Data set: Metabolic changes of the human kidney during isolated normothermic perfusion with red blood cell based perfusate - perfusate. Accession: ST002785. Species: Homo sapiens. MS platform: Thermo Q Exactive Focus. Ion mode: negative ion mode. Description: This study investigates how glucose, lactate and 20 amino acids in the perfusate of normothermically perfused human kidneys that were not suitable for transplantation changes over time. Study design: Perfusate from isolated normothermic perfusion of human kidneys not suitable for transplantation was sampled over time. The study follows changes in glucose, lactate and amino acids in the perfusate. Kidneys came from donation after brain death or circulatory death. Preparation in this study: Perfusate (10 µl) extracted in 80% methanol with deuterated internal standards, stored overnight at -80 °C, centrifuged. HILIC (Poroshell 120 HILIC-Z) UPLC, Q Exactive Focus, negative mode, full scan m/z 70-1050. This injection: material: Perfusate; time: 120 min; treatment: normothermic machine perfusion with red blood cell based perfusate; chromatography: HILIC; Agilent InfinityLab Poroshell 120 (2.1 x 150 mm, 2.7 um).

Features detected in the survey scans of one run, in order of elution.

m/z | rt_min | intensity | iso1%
72.993 | 8.17 | 4.0e4 | -
119.001 | 8.18 | 3.3e4 | -
199.969 | 8.18 | 3.0e4 | -
119.070 | 8.19 | 3.7e4 | -
160.061 | 8.21 | 1.0e5 | -
171.041 | 8.21 | 4.4e4 | -
181.009 | 8.22 | 3.3e4 | -
71.014 | 8.22 | 2.7e5 | -
263.075 | 8.23 | 9.2e4 | -
85.029 | 8.23 | 8.3e4 | -
125.900 | 8.23 | 4.4e4 | -
178.944 | 8.23 | 3.5e4 | -
298.114 | 8.23 | 3.4e4 | -
296.098 | 8.23 | 3.1e4 | -
181.138 | 8.23 | 3.1e4 | -
116.035 | 8.24 | 1.8e5 | -
181.136 | 8.24 | 4.2e4 | -
229.119 | 8.25 | 2.0e5 | 10
292.115 | 8.25 | 5.4e4 | -
376.164 | 8.25 | 1.2e5 | -
259.118 | 8.25 | 4.5e4 | -
361.135 | 8.26 | 1.6e5 | -
328.124 | 8.26 | 1.4e5 | 16
299.007 | 8.26 | 4.9e4 | -
466.142 | 8.26 | 3.4e4 | -
286.048 | 8.26 | 3.2e4 | -
549.184 | 8.27 | 3.6e4 | -
326.109 | 8.27 | 9.6e4 | -
246.071 | 8.27 | 7.2e4 | -
138.860 | 8.27 | 5.0e4 | -
280.092 | 8.27 | 3.5e4 | -
183.075 | 8.28 | 2.0e5 | -
163.061 | 8.28 | 1.9e5 | -
227.077 | 8.28 | 1.6e5 | 12
306.993 | 8.28 | 6.6e4 | -
278.092 | 8.28 | 6.2e4 | -
167.083 | 8.29 | 4.4e4 | -
71.014 | 8.30 | 2.3e5 | -
243.097 | 8.30 | 3.3e4 | -
308.098 | 8.30 | 1.7e5 | 17
372.139 | 8.31 | 2.6e5 | -
279.089 | 8.31 | 2.4e5 | -
310.114 | 8.31 | 2.1e5 | 13
207.068 | 8.31 | 8.1e4 | -
323.096 | 8.31 | 5.5e4 | -
227.960 | 8.31 | 3.7e4 | -
125.900 | 8.31 | 4.5e4 | -
310.150 | 8.33 | 1.3e5 | -
203.053 | 8.33 | 1.1e5 | -
363.150 | 8.33 | 6.0e4 | -
280.997 | 8.33 | 1.4e5 | -
346.150 | 8.33 | 8.9e4 | -
373.141 | 8.34 | 5.6e4 | -
181.006 | 8.34 | 4.0e4 | -
242.096 | 8.35 | 1.6e5 | -
375.058 | 8.36 | 4.5e4 | -
312.166 | 8.37 | 7.6e4 | -
181.138 | 8.37 | 3.3e4 | -
215.129 | 8.37 | 5.6e4 | -
432.136 | 8.37 | 3.2e4 | -
468.157 | 8.39 | 3.6e4 | -
375.168 | 8.39 | 3.4e4 | -
71.014 | 8.39 | 1.6e5 | -
127.076 | 8.40 | 1.1e5 | -
141.067 | 8.41 | 7.5e4 | -
165.075 | 8.42 | 2.3e5 | -
284.049 | 8.42 | 1.2e5 | -
365.120 | 8.42 | 1.1e5 | -
367.135 | 8.42 | 1.0e5 | -
838.837 | 8.42 | 6.6e4 | 31
147.045 | 8.43 | 4.6e4 | -
348.040 | 8.48 | 3.4e4 | -
125.900 | 8.49 | 4.7e4 | -
152.996 | 8.49 | 3.8e4 | -
125.900 | 8.52 | 4.4e4 | -
119.070 | 8.53 | 3.0e4 | -
213.004 | 8.55 | 3.6e4 | -
173.045 | 8.56 | 4.3e4 | -
155.874 | 8.57 | 4.7e4 | -
490.177 | 8.58 | 1.3e5 | 25
226.075 | 8.58 | 6.3e4 | -
212.090 | 8.59 | 8.9e4 | -
287.081 | 8.59 | 8.0e4 | -
132.091 | 8.59 | 3.4e4 | -
346.993 | 8.59 | 3.2e4 | -
140.986 | 8.61 | 8.5e4 | -
417.173 | 8.61 | 4.4e4 | -
125.900 | 8.62 | 4.1e4 | -
187.072 | 8.65 | 2.1e5 | 8
250.068 | 8.65 | 4.3e4 | -
183.088 | 8.68 | 4.5e4 | -
171.077 | 8.69 | 5.1e4 | -
249.046 | 8.69 | 7.7e4 | -
248.054 | 8.70 | 1.3e5 | -
162.893 | 8.70 | 3.3e4 | -
180.957 | 8.73 | 3.9e4 | -
125.900 | 8.74 | 4.8e4 | -
140.986 | 8.74 | 9.4e4 | -
240.871 | 8.75 | 3.1e4 | -
149.047 | 8.78 | 3.7e4 | -
125.900 | 8.79 | 4.0e4 | -
266.579 | 8.83 | 4.6e4 | -
186.017 | 8.83 | 3.5e4 | -
299.070 | 8.85 | 4.8e4 | -
201.113 | 8.85 | 4.6e4 | -
119.001 | 8.85 | 3.2e4 | -
176.983 | 8.85 | 7.0e4 | -
285.085 | 8.87 | 4.7e4 | -
287.081 | 8.88 | 8.8e4 | -
158.061 | 8.89 | 6.0e4 | -
144.045 | 8.90 | 4.0e4 | -
125.900 | 8.91 | 4.0e4 | -
534.166 | 8.96 | 3.5e4 | -
119.069 | 8.98 | 3.6e4 | -
177.096 | 9.01 | 4.7e4 | -
125.900 | 9.01 | 3.2e4 | -
306.130 | 9.04 | 4.4e4 | -
125.900 | 9.05 | 3.2e4 | -
330.122 | 9.06 | 4.1e4 | -
244.031 | 9.06 | 3.6e4 | -
230.047 | 9.07 | 4.6e4 | -
140.986 | 9.08 | 9.1e4 | -
150.039 | 9.08 | 8.1e4 | -
154.965 | 9.09 | 2.0e5 | -
328.107 | 9.09 | 6.7e4 | -
339.093 | 9.10 | 7.5e4 | -
119.001 | 9.13 | 3.1e4 | -
214.022 | 9.14 | 5.3e4 | -
434.115 | 9.14 | 3.2e4 | -
140.986 | 9.21 | 9.9e4 | -
287.081 | 9.21 | 8.0e4 | -
399.114 | 9.21 | 4.2e4 | -
375.069 | 9.21 | 3.2e4 | -
98.967 | 9.24 | 7.6e4 | -
243.135 | 9.24 | 6.7e4 | 17
292.115 | 9.25 | 1.1e5 | -
402.088 | 9.25 | 9.6e4 | 16
125.900 | 9.27 | 3.1e4 | -
130.957 | 9.30 | 3.3e4 | -
209.041 | 9.31 | 3.9e4 | -
96.986 | 9.33 | 5.4e4 | -
185.056 | 9.33 | 2.4e5 | -
236.052 | 9.34 | 5.2e4 | -
140.986 | 9.35 | 8.7e4 | -
287.081 | 9.43 | 8.8e4 | -
230.122 | 9.43 | 3.3e4 | -
283.078 | 9.43 | 3.2e4 | -
249.046 | 9.43 | 3.4e4 | -
489.134 | 9.44 | 3.6e4 | -
119.070 | 9.44 | 3.4e4 | -
173.056 | 9.45 | 1.0e5 | -
140.986 | 9.45 | 9.7e4 | -
218.103 | 9.46 | 3.7e4 | -
262.069 | 9.47 | 1.7e5 | -
467.152 | 9.47 | 1.4e5 | 28
202.048 | 9.47 | 7.7e4 | -
248.054 | 9.47 | 6.5e4 | -
238.025 | 9.47 | 3.7e4 | -
383.122 | 9.47 | 7.0e4 | 23
155.046 | 9.47 | 4.9e4 | -
360.129 | 9.47 | 3.7e4 | -
276.054 | 9.48 | 7.4e4 | -
163.040 | 9.48 | 4.1e4 | -
173.082 | 9.49 | 1.3e5 | -
117.075 | 9.50 | 1.7e5 | 7
265.044 | 9.50 | 1.5e5 | -
198.074 | 9.50 | 9.3e4 | -
212.060 | 9.50 | 3.9e4 | -
332.084 | 9.52 | 2.3e5 | -
411.093 | 9.52 | 4.9e4 | -
131.037 | 9.53 | 1.0e5 | -
126.003 | 9.53 | 6.1e4 | -
180.030 | 9.54 | 3.7e4 | -
225.051 | 9.54 | 3.3e4 | -
125.010 | 9.56 | 3.1e4 | -
225.015 | 9.57 | 4.4e4 | -
129.019 | 9.59 | 6.2e4 | -
91.003 | 9.59 | 5.0e4 | -
187.097 | 9.63 | 2.6e5 | -
401.142 | 9.65 | 3.0e4 | -
210.044 | 9.66 | 3.5e4 | -
490.176 | 9.67 | 4.9e4 | -
196.059 | 9.67 | 9.1e4 | -
119.947 | 9.68 | 3.9e4 | -
119.070 | 9.69 | 3.7e4 | -
534.166 | 9.69 | 3.1e4 | -
140.986 | 9.72 | 8.9e4 | -
119.069 | 9.74 | 4.3e4 | -
140.986 | 9.75 | 8.5e4 | -
135.030 | 9.75 | 7.3e4 | -
171.077 | 9.76 | 3.6e4 | -
346.992 | 9.78 | 2.3e5 | 11
135.030 | 9.78 | 9.4e4 | -
141.061 | 9.79 | 3.4e4 | -
332.047 | 9.79 | 3.4e4 | -
135.030 | 9.81 | 1.1e5 | -
220.971 | 9.81 | 6.7e4 | -
213.013 | 9.82 | 4.4e4 | -
142.975 | 9.82 | 3.0e4 | -
101.981 | 9.84 | 4.3e4 | -
